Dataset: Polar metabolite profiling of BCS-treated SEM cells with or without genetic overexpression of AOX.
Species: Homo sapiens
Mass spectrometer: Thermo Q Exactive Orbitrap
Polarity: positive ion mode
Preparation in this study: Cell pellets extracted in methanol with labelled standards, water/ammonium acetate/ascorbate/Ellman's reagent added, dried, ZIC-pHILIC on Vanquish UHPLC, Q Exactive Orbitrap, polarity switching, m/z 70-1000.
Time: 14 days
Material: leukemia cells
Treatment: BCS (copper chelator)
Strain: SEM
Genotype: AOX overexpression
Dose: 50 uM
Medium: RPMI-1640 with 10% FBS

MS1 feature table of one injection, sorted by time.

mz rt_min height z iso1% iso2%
130.155 0.11 3.5e4 - - -
237.195 0.73 4.7e5 1 16 -
199.216 0.97 4.1e4 - - -
182.190 1.01 2.4e5 - - -
211.180 1.20 4.5e4 - - -
339.287 1.72 5.9e5 - - -
336.324 1.72 5.6e5 1 28 -
387.287 1.72 3.7e5 - - -
575.499 1.72 2.0e5 - - -
341.303 1.72 1.7e5 - - -
860.532 1.72 1.6e5 - - -
629.265 1.72 1.1e5 - - -
918.365 1.74 4.3e5 1 76 -
280.262 1.74 4.0e5 - - -
87.839 1.74 3.9e5 - - -
100.509 1.74 3.6e5 - - -
932.615 1.74 3.2e5 - - -
930.600 1.74 2.7e5 - - -
865.569 1.74 2.2e5 1 64 -
599.500 1.74 2.2e5 - - -
653.545 1.74 2.1e5 - - -
655.561 1.74 2.1e5 - - -
601.517 1.74 1.9e5 - - -
928.583 1.74 1.9e5 - - -
90.176 1.76 5.6e5 - - -
84.283 1.76 4.8e5 - - -
880.579 1.76 4.6e5 1 52 -
89.952 1.76 4.2e5 - - -
656.291 1.76 3.9e5 1 31 -
721.499 1.76 2.3e5 - - -
85.393 1.79 5.5e5 - - -
732.334 1.79 5.1e5 - - -
884.606 1.79 5.1e5 1 62 -
738.537 1.79 5.0e5 1 46 -
758.211 1.79 5.0e5 - - -
610.177 1.79 4.7e5 1 49 -
371.313 1.79 4.6e5 - - -
722.504 1.79 4.1e5 - - -
690.273 1.79 3.9e5 - - -
705.284 1.79 3.8e5 - - -
866.651 1.79 3.5e5 - - -
648.624 1.79 3.2e5 - - -
429.287 1.79 3.2e5 - - -
695.351 1.79 3.0e5 - - -
83.616 1.79 2.8e5 - - -
85.505 1.79 2.6e5 - - -
85.170 1.79 2.5e5 - - -
190.049 1.79 1.8e5 - - -
818.598 1.81 5.5e5 1 50 -
759.212 1.81 5.0e5 1 61 -
81.505 1.81 5.0e5 - - -
92.732 1.81 4.9e5 - - -
764.549 1.81 4.6e5 - - -
89.617 1.81 4.1e5 - - -
82.951 1.81 3.9e5 - - -
890.653 1.81 3.9e5 - - -
84.731 1.81 3.7e5 - - -
92.956 1.81 3.7e5 - - -
89.840 1.81 3.6e5 - - -
92.508 1.81 3.6e5 - - -
90.064 1.81 3.3e5 - - -
443.303 1.81 3.0e5 - - -
88.512 1.81 2.4e5 - - -
86.950 1.81 2.3e5 - - -
92.620 1.81 2.0e5 - - -
87.175 1.84 5.6e5 - - -
87.062 1.84 5.0e5 - - -
84.731 1.84 4.9e5 - - -
742.569 1.84 4.8e5 1 50 -
842.650 1.84 4.7e5 - - -
826.622 1.84 3.8e5 - - -
462.965 1.84 3.7e5 - - -
728.517 1.84 3.6e5 - - -
449.147 1.84 3.4e5 - - -
740.550 1.84 3.0e5 - - -
83.062 1.84 2.7e5 - - -
86.065 1.84 2.7e5 - - -
392.252 1.84 2.5e5 - - -
888.637 1.84 2.3e5 - - -
892.670 1.84 2.3e5 - - -
438.969 1.84 1.8e5 - - -
86.727 1.84 1.4e5 - - -
421.315 1.86 5.9e5 - - -
406.997 1.86 5.7e5 - - -
716.516 1.86 4.8e5 1 72 -
502.039 1.86 4.7e5 - - -
824.645 1.86 4.3e5 - - -
322.293 1.86 4.0e5 - - -
81.617 1.86 3.9e5 - - -
425.008 1.86 3.9e5 - - -
81.392 1.86 3.8e5 - - -
313.320 1.86 3.5e5 - - -
778.530 1.86 3.1e5 - - -
78.503 1.86 3.0e5 - - -
759.598 1.86 3.0e5 - - -
98.984 1.86 2.8e5 - - -
728.551 1.86 2.8e5 - - -
81.617 1.86 2.6e5 - - -
439.351 1.86 2.5e5 - - -
82.727 1.86 2.3e5 - - -
85.841 1.86 2.3e5 - - -
87.846 1.86 2.2e5 - - -
818.563 1.86 2.1e5 - - -
81.729 1.86 1.7e5 - - -
368.262 1.89 4.9e5 - - -
275.112 1.89 4.5e5 - - -
397.176 1.89 4.2e5 - - -
303.230 1.89 4.0e5 - - -
331.001 1.89 2.7e5 - - -
93.068 1.89 2.3e5 - - -
308.278 1.91 5.2e5 - - -
678.498 1.91 4.8e5 1 58 -
437.371 1.91 4.8e5 - - -
460.202 1.91 4.6e5 - - -
693.554 1.91 4.4e5 - - -
306.124 1.91 4.4e5 - - -
305.246 1.91 4.0e5 - - -
692.514 1.91 3.5e5 - - -
291.252 1.91 3.5e5 - - -
78.779 1.91 2.6e5 - - -
812.665 1.91 2.4e5 - - -
78.284 1.91 2.1e5 - - -
284.221 1.91 2.1e5 - - -
84.732 1.91 1.9e5 - - -
78.285 1.93 5.7e5 - - -
205.158 1.93 5.3e5 - - -
319.225 1.93 4.6e5 - - -
277.200 1.93 4.2e5 - - -
650.434 1.93 3.7e5 - - -
424.024 1.93 3.5e5 - - -
353.077 1.93 2.9e5 - - -
384.293 1.96 5.6e5 - - -
354.247 1.96 4.9e5 - - -
162.076 1.96 4.7e5 - - -
290.170 1.96 4.7e5 - - -
256.226 1.96 4.5e5 - - -
310.221 1.96 4.1e5 - - -
195.137 1.96 3.5e5 - - -
269.210 1.96 2.4e5 - - -
237.184 1.96 2.4e5 - - -
292.109 1.96 2.4e5 - - -
253.179 1.96 1.7e5 - - -
260.163 1.98 5.7e5 - - -
501.113 1.98 5.1e5 - - -
117.091 1.98 5.0e5 - - -
811.660 1.98 4.8e5 - - -
101.059 1.98 4.5e5 - - -
972.725 1.98 4.1e5 - - -
278.093 1.98 4.0e5 - - -
185.117 1.98 3.9e5 - - -
359.147 1.98 3.5e5 - - -
233.174 1.98 3.5e5 - - -
370.277 1.98 3.3e5 - - -
785.643 1.98 2.8e5 - - -
225.195 1.98 2.6e5 - - -
946.708 1.98 2.6e5 - - -
302.195 1.98 2.6e5 - - -
242.211 1.98 2.1e5 - - -
759.626 1.98 1.8e5 - - -
115.075 1.98 1.7e5 - - -
237.195 1.98 1.5e5 - - -
191.164 2.01 5.6e5 - - -
326.252 2.01 5.4e5 - - -
255.158 2.01 5.0e5 - - -
235.153 2.01 4.4e5 - - -
175.148 2.01 4.3e5 - - -
502.291 2.01 4.2e5 - - -
167.106 2.01 3.6e5 - - -
256.154 2.01 2.7e5 - - -
269.138 2.01 2.7e5 - - -
181.122 2.01 2.4e5 - - -
541.145 2.01 2.3e5 - - -
466.327 2.01 2.1e5 - - -
113.107 2.01 1.8e5 - - -
150.127 2.01 1.7e5 - - -
312.113 2.01 1.6e5 - - -
207.158 2.03 6.0e5 - - -
330.335 2.03 4.9e5 - - -
482.322 2.03 4.1e5 - - -
165.054 2.03 3.3e5 - - -
221.138 2.03 3.0e5 - - -
173.080 2.03 2.8e5 - - -
225.148 2.03 2.6e5 - - -
234.133 2.03 2.5e5 - - -
171.101 2.03 1.6e5 - - -
487.097 2.06 3.1e5 - - -
397.303 2.06 3.1e5 - - -
315.226 2.06 2.9e5 - - -
544.339 2.06 2.8e5 - - -
312.237 2.06 2.6e5 - - -
464.280 2.06 2.5e5 - - -
137.096 2.06 2.0e5 - - -
510.389 2.06 2.0e5 - - -
179.142 2.06 1.9e5 - - -
517.329 2.06 1.9e5 - - -
546.354 2.06 1.8e5 - - -
776.547 2.06 1.5e5 - - -
352.130 2.08 4.7e5 - - -
200.164 2.08 4.0e5 - - -
241.169 2.08 4.0e5 - - -
